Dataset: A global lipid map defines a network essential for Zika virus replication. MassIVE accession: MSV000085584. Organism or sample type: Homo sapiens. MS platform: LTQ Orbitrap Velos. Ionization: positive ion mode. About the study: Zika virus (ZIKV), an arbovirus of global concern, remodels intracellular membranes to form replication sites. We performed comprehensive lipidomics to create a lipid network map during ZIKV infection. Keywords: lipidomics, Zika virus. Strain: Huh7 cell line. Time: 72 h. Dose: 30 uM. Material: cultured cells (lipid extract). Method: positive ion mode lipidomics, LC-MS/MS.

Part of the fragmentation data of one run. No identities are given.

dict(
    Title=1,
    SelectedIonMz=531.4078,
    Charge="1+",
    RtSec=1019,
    mz=np.array([111.110, 167.153, 185.173, 273.193, 291.186, 345.267, 513.425]),
    intensity=np.array([7, 4, 4, 41, 31, 100, 41])
)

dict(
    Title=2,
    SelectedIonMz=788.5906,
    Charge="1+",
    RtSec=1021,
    mz=np.array([601.615, 602.605, 603.632, 729.586, 730.633]),
    intensity=np.array([7, 11, 70, 5, 100])
)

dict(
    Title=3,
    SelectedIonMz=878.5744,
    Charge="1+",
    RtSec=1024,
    mz=np.array([310.311, 476.310, 526.350, 528.555, 550.536, 601.707, 624.382, 679.779, 715.695, 764.716, 785.768, 791.888, 818.761, 820.665, 860.647, 861.745, 865.192, 870.672]),
    intensity=np.array([10, 12, 13, 9, 15, 11, 49, 33, 11, 10, 16, 15, 46, 9, 88, 100, 10, 32])
)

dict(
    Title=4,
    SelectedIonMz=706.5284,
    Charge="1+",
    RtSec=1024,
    mz=np.array([184.073, 185.077, 186.078]),
    intensity=np.array([100, 27, 12])
)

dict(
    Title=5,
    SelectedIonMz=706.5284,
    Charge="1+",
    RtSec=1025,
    mz=np.array([184.078, 185.057, 186.045]),
    intensity=np.array([100, 29, 14])
)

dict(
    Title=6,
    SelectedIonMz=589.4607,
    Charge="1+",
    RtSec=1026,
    mz=np.array([133.117, 163.187, 245.261, 263.306, 277.319, 313.346, 319.306, 325.389, 327.337, 333.353, 339.395, 341.322, 353.398, 363.315, 515.622, 531.553, 533.802, 571.719]),
    intensity=np.array([4, 7, 6, 8, 9, 56, 4, 6, 77, 9, 100, 8, 30, 6, 9, 62, 5, 6])
)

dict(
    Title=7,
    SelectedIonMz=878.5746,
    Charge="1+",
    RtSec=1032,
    mz=np.array([184.209, 437.344, 502.490, 526.530, 574.417, 605.708, 695.689, 716.730, 755.941, 800.227, 818.604, 819.633, 820.708, 834.693, 842.179, 848.675, 860.498, 861.773]),
    intensity=np.array([46, 39, 41, 38, 25, 49, 38, 25, 39, 71, 63, 100, 40, 33, 38, 23, 47, 63])
)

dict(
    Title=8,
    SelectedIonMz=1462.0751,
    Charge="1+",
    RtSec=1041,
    mz=np.array([730.652, 731.657, 732.635, 744.745, 745.682, 746.642, 913.701, 914.785, 1403.203]),
    intensity=np.array([60, 100, 50, 8, 14, 9, 4, 5, 4])
)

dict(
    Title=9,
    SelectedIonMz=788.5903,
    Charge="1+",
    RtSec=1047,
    mz=np.array([601.651, 602.680, 603.640, 604.383, 647.563, 730.619, 731.380]),
    intensity=np.array([9, 13, 64, 3, 4, 100, 3])
)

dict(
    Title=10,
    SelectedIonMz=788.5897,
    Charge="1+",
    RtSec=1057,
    mz=np.array([601.781, 602.613, 603.583, 647.579, 730.033, 730.648]),
    intensity=np.array([6, 9, 53, 48, 5, 100])
)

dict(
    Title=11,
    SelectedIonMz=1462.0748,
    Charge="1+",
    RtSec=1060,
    mz=np.array([730.643, 731.624, 732.613, 744.582, 745.646, 746.623, 914.722, 915.754, 1403.179]),
    intensity=np.array([67, 100, 52, 8, 14, 8, 5, 3, 5])
)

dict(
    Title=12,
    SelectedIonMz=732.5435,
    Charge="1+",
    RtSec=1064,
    mz=np.array([184.076, 185.070, 186.055]),
    intensity=np.array([100, 29, 11])
)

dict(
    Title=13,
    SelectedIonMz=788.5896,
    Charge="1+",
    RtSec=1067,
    mz=np.array([603.665, 647.569, 730.617]),
    intensity=np.array([31, 100, 36])
)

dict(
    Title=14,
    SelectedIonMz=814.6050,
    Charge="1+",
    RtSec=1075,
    mz=np.array([627.633, 628.633, 629.643, 756.636]),
    intensity=np.array([11, 14, 100, 48])
)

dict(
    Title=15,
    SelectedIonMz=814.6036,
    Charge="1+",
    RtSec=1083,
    mz=np.array([627.644, 628.653, 629.617, 673.664, 756.648]),
    intensity=np.array([12, 18, 100, 4, 19])
)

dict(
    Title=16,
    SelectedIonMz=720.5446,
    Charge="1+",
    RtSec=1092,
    mz=np.array([125.000, 184.074, 185.077, 186.078]),
    intensity=np.array([3, 100, 27, 11])
)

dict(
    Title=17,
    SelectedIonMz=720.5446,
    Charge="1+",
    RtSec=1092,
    mz=np.array([184.054, 185.050, 186.064]),
    intensity=np.array([100, 30, 11])
)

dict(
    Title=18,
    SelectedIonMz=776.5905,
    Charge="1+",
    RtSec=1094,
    mz=np.array([184.069, 577.648, 591.619, 635.581, 636.231, 718.639]),
    intensity=np.array([5, 6, 43, 100, 6, 58])
)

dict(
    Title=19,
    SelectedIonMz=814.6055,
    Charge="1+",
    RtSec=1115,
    mz=np.array([627.655, 628.669, 629.630, 630.335, 673.603, 756.618]),
    intensity=np.array([9, 14, 100, 4, 5, 54])
)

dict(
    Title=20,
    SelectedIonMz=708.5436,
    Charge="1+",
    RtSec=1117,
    mz=np.array([184.073, 185.077, 186.078]),
    intensity=np.array([100, 27, 13])
)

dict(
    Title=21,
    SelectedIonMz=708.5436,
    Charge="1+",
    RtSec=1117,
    mz=np.array([184.061, 185.040, 186.045]),
    intensity=np.array([100, 29, 12])
)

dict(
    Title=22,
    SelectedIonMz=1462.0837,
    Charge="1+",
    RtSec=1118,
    mz=np.array([706.638, 720.648, 756.616, 757.330, 770.676, 889.613, 939.758, 1403.193]),
    intensity=np.array([96, 13, 100, 4, 16, 6, 7, 6])
)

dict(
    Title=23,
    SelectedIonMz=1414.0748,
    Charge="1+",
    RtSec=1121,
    mz=np.array([706.649, 707.663, 708.661, 720.650, 721.703, 722.664, 890.754, 891.708, 1355.101]),
    intensity=np.array([59, 100, 60, 9, 15, 9, 5, 4, 6])
)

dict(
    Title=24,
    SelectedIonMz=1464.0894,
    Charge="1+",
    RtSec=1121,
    mz=np.array([706.626, 707.632, 708.636, 720.672, 721.657, 722.674, 756.651, 757.652, 758.613, 770.701, 771.704, 772.706, 890.773, 940.783, 941.761, 1405.257]),
    intensity=np.array([58, 87, 42, 10, 11, 4, 59, 100, 58, 8, 13, 8, 5, 5, 4, 7])
)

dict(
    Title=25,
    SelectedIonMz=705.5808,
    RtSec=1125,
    mz=np.array([184.073, 185.077, 186.078]),
    intensity=np.array([100, 28, 10])
)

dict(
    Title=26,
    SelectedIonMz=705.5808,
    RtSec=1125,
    mz=np.array([184.049, 185.069, 186.066, 687.706]),
    intensity=np.array([100, 33, 16, 15])
)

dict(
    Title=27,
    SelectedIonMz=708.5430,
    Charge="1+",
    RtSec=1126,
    mz=np.array([184.074, 185.077, 186.078]),
    intensity=np.array([100, 27, 13])
)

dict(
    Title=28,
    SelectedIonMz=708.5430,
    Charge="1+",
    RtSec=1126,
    mz=np.array([184.038, 185.016, 186.049]),
    intensity=np.array([100, 35, 14])
)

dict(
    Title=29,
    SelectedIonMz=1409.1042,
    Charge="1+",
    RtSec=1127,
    mz=np.array([685.744, 703.046, 703.680, 704.665, 705.767, 706.639, 720.618, 887.779, 888.989, 889.708]),
    intensity=np.array([3, 3, 57, 4, 6, 70, 9, 4, 14, 100])
)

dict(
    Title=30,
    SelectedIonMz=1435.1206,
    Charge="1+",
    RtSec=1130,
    mz=np.array([703.670, 717.713, 732.641, 733.286, 746.702, 915.670, 916.401]),
    intensity=np.array([56, 3, 73, 3, 8, 100, 3])
)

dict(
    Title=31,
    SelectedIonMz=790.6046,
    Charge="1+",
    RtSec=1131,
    mz=np.array([603.693, 604.714, 605.641, 606.255, 649.611, 732.640, 733.316]),
    intensity=np.array([8, 13, 63, 4, 32, 100, 3])
)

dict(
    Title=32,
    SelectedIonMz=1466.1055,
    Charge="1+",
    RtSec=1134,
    mz=np.array([732.716, 733.662, 734.644, 746.675, 747.671, 748.694, 916.729, 917.712, 1407.287]),
    intensity=np.array([62, 100, 55, 10, 16, 7, 4, 5, 6])
)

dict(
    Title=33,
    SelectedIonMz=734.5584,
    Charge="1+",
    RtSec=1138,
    mz=np.array([184.044, 185.036, 186.047]),
    intensity=np.array([100, 35, 11])
)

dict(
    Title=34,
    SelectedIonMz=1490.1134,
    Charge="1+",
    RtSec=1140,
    mz=np.array([732.605, 733.363, 746.669, 758.651, 772.768, 915.834, 941.707, 1431.246]),
    intensity=np.array([81, 3, 12, 100, 13, 5, 5, 5])
)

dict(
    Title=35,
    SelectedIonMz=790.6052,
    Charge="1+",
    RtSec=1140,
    mz=np.array([603.720, 604.702, 605.639, 649.570, 732.608]),
    intensity=np.array([3, 3, 27, 25, 100])
)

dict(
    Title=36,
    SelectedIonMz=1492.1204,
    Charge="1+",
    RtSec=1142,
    mz=np.array([732.642, 733.672, 734.658, 746.643, 747.709, 748.740, 758.649, 759.668, 760.684, 772.726, 773.729, 774.773, 915.766, 916.698, 942.860, 943.879, 1432.579, 1433.292]),
    intensity=np.array([63, 93, 47, 10, 19, 8, 62, 100, 62, 8, 16, 9, 4, 5, 7, 4, 3, 7])
)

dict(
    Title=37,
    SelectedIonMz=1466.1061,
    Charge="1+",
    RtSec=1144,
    mz=np.array([732.625, 733.651, 734.640, 746.686, 747.713, 748.713, 916.689, 917.737, 1407.205]),
    intensity=np.array([59, 100, 61, 7, 14, 8, 7, 4, 6])
)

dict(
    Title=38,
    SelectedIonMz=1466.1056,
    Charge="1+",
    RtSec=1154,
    mz=np.array([732.699, 733.688, 734.683, 746.714, 747.706, 748.755, 916.738, 917.739, 1407.234]),
    intensity=np.array([60, 100, 49, 9, 13, 8, 5, 4, 5])
)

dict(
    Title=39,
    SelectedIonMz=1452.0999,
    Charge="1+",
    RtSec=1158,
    mz=np.array([720.646, 732.635, 734.675, 746.653, 903.652, 915.701, 1393.074]),
    intensity=np.array([92, 100, 16, 12, 6, 5, 6])
)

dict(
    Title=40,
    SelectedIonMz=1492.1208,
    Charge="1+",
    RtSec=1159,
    mz=np.array([732.649, 733.682, 734.638, 746.661, 747.662, 748.748, 758.646, 759.673, 760.661, 772.604, 773.712, 774.705, 916.764, 917.829, 942.737, 943.696, 1433.299]),
    intensity=np.array([55, 83, 43, 10, 9, 9, 61, 100, 50, 8, 14, 6, 6, 3, 4, 3, 10])
)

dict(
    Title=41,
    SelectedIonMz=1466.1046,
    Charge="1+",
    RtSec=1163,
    mz=np.array([732.662, 733.678, 734.683, 746.670, 747.672, 748.706, 916.804, 917.704, 1407.231]),
    intensity=np.array([53, 100, 52, 9, 13, 8, 6, 3, 4])
)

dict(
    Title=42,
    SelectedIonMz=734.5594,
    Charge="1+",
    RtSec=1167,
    mz=np.array([184.041, 184.994, 186.035]),
    intensity=np.array([100, 31, 13])
)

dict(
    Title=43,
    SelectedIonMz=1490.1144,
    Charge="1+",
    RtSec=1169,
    mz=np.array([732.599, 746.650, 758.621, 772.668, 915.736, 941.630, 1431.260]),
    intensity=np.array([81, 14, 100, 13, 5, 5, 4])
)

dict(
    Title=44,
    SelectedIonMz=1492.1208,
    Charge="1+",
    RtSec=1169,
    mz=np.array([732.676, 733.676, 734.670, 746.666, 747.697, 748.654, 758.670, 759.679, 760.669, 772.737, 773.715, 774.726, 916.783, 917.736, 942.734, 943.803, 1433.228]),
    intensity=np.array([50, 96, 52, 10, 12, 6, 63, 100, 70, 13, 13, 9, 4, 4, 6, 4, 10])
)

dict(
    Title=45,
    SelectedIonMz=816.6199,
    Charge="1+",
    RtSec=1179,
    mz=np.array([629.622, 630.690, 631.669, 675.637, 758.639]),
    intensity=np.array([11, 17, 100, 56, 51])
)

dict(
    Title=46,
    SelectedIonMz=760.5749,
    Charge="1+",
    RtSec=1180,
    mz=np.array([184.039, 184.961, 185.959]),
    intensity=np.array([100, 27, 10])
)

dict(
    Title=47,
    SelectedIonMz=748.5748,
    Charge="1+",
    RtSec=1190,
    mz=np.array([184.073, 185.077, 186.078]),
    intensity=np.array([100, 24, 10])
)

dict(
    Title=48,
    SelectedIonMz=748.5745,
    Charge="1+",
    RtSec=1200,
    mz=np.array([125.000, 184.074, 185.077, 186.078]),
    intensity=np.array([4, 100, 24, 10])
)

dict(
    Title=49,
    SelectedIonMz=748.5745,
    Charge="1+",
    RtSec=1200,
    mz=np.array([184.044, 185.038, 186.054]),
    intensity=np.array([100, 30, 11])
)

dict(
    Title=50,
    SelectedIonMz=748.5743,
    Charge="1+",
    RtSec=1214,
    mz=np.array([125.000, 184.073, 185.077, 186.078]),
    intensity=np.array([4, 100, 25, 11])
)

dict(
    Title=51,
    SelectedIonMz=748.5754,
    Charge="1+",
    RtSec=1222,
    mz=np.array([125.000, 184.073, 185.077, 186.078]),
    intensity=np.array([3, 100, 25, 10])
)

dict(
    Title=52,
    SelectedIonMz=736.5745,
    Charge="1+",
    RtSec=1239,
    mz=np.array([125.000, 184.073, 185.077, 186.078]),
    intensity=np.array([3, 100, 25, 10])
)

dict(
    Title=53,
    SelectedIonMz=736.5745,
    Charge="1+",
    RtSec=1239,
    mz=np.array([184.055, 185.047, 186.064]),
    intensity=np.array([100, 27, 11])
)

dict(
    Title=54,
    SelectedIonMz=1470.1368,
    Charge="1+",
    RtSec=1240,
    mz=np.array([734.704, 735.686, 736.665, 748.645, 749.677, 750.625, 918.800, 919.825, 1411.338]),
    intensity=np.array([65, 100, 58, 10, 15, 7, 6, 3, 4])
)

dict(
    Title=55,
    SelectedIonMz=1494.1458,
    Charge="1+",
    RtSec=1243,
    mz=np.array([734.654, 748.653, 760.678, 774.681, 917.699, 943.790, 1435.208]),
    intensity=np.array([86, 12, 100, 14, 5, 4, 6])
)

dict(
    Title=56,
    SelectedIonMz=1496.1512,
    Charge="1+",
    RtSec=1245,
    mz=np.array([734.676, 735.688, 736.670, 748.665, 749.717, 750.785, 760.703, 761.702, 762.698, 774.725, 775.752, 776.794, 918.720, 919.733, 944.728, 945.888, 1436.405, 1437.365]),
    intensity=np.array([52, 90, 38, 8, 14, 7, 60, 100, 45, 10, 13, 7, 5, 4, 6, 4, 5, 10])
)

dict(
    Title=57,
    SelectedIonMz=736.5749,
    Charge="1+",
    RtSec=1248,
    mz=np.array([125.000, 184.073, 185.077, 186.078]),
    intensity=np.array([4, 100, 26, 11])
)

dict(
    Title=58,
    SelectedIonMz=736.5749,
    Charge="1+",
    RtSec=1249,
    mz=np.array([184.037, 185.058, 186.078]),
    intensity=np.array([100, 28, 12])
)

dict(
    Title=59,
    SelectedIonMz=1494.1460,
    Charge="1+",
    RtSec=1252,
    mz=np.array([734.614, 748.664, 760.644, 774.676, 917.712, 943.762, 1435.238]),
    intensity=np.array([93, 11, 100, 13, 6, 5, 6])
)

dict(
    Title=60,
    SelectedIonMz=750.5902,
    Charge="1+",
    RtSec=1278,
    mz=np.array([125.000, 184.073, 185.077, 186.078]),
    intensity=np.array([3, 100, 24, 10])
)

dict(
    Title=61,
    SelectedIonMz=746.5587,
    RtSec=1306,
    mz=np.array([184.026, 184.968, 603.634, 604.662, 605.605, 606.347]),
    intensity=np.array([23, 4, 9, 17, 100, 5])
)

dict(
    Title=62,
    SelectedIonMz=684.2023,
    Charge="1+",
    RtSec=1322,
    mz=np.array([149.045, 167.056, 207.032, 221.085, 223.064, 225.043, 239.095, 266.999, 281.052, 285.010, 299.062, 341.018, 355.070, 359.029, 400.985, 418.996, 429.089, 475.005]),
    intensity=np.array([35, 6, 5, 49, 7, 36, 18, 6, 18, 26, 16, 100, 74, 100, 17, 7, 41, 7])
)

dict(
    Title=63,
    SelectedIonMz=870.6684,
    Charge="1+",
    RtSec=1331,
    mz=np.array([506.536, 528.549, 586.208, 622.361, 626.840, 677.636, 683.989, 685.700, 728.647, 772.651, 783.681, 811.589, 812.765, 824.780, 825.770, 834.756, 835.658, 851.933]),
    intensity=np.array([8, 34, 8, 6, 5, 5, 5, 38, 7, 5, 7, 9, 100, 6, 9, 5, 7, 18])
)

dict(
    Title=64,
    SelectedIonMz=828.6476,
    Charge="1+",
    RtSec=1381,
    mz=np.array([184.082, 643.672, 768.699, 769.649, 770.646, 784.692, 785.665]),
    intensity=np.array([100, 21, 10, 5, 4, 8, 5])
)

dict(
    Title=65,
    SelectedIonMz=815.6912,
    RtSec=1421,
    mz=np.array([184.025, 185.011, 186.050, 630.735, 796.709, 797.750]),
    intensity=np.array([100, 19, 4, 6, 15, 15])
)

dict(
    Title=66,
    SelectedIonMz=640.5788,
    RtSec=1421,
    mz=np.array([312.325, 313.269, 314.282, 339.332, 340.335, 341.320, 342.336, 605.621, 622.757, 623.635]),
    intensity=np.array([3, 3, 3, 38, 73, 53, 4, 96, 10, 100])
)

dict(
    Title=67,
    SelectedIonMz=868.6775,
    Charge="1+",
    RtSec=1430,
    mz=np.array([184.019, 528.354, 683.700, 809.688, 810.710]),
    intensity=np.array([100, 3, 10, 13, 8])
)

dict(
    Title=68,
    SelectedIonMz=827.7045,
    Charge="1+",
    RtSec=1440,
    mz=np.array([184.036, 185.015, 685.764, 686.733, 768.648, 809.764]),
    intensity=np.array([100, 3, 5, 31, 4, 14])
)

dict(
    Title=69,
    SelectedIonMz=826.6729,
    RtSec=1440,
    mz=np.array([184.037, 684.938, 685.700, 766.682, 767.668]),
    intensity=np.array([47, 3, 100, 12, 6])
)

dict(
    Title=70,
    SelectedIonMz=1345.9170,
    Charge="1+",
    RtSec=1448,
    mz=np.array([522.794, 628.708, 795.739, 796.612, 797.516, 798.559, 804.710, 824.495, 827.054, 840.995, 1018.647, 1044.974, 1234.153, 1286.203, 1299.736, 1303.301, 1327.281, 1328.122]),
    intensity=np.array([58, 27, 81, 36, 70, 88, 24, 81, 10, 24, 71, 34, 45, 100, 17, 31, 40, 34])
)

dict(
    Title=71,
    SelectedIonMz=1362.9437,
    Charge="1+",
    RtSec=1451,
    mz=np.array([823.702, 844.590, 859.650, 998.092, 1014.996, 1078.805, 1160.005, 1208.929, 1260.120, 1273.098, 1275.224, 1303.009, 1305.217, 1324.510, 1327.164, 1344.995, 1345.810]),
    intensity=np.array([13, 35, 18, 26, 54, 41, 13, 17, 39, 34, 7, 11, 40, 25, 23, 100, 28])
)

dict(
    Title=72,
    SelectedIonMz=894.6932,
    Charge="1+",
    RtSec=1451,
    mz=np.array([184.046, 606.616, 709.763, 836.871]),
    intensity=np.array([100, 4, 6, 4])
)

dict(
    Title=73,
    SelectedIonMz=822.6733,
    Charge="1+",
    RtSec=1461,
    mz=np.array([184.057, 548.669]),
    intensity=np.array([100, 5])
)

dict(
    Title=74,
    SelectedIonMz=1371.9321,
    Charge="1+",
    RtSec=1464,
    mz=np.array([550.616, 562.750, 632.537, 795.823, 797.318, 802.884, 822.557, 823.644, 824.548, 825.444, 837.668, 852.701, 1136.373, 1311.817, 1321.071, 1324.230, 1326.275, 1354.276]),
    intensity=np.array([15, 9, 10, 38, 24, 14, 100, 53, 11, 59, 26, 34, 15, 13, 19, 15, 30, 12])
)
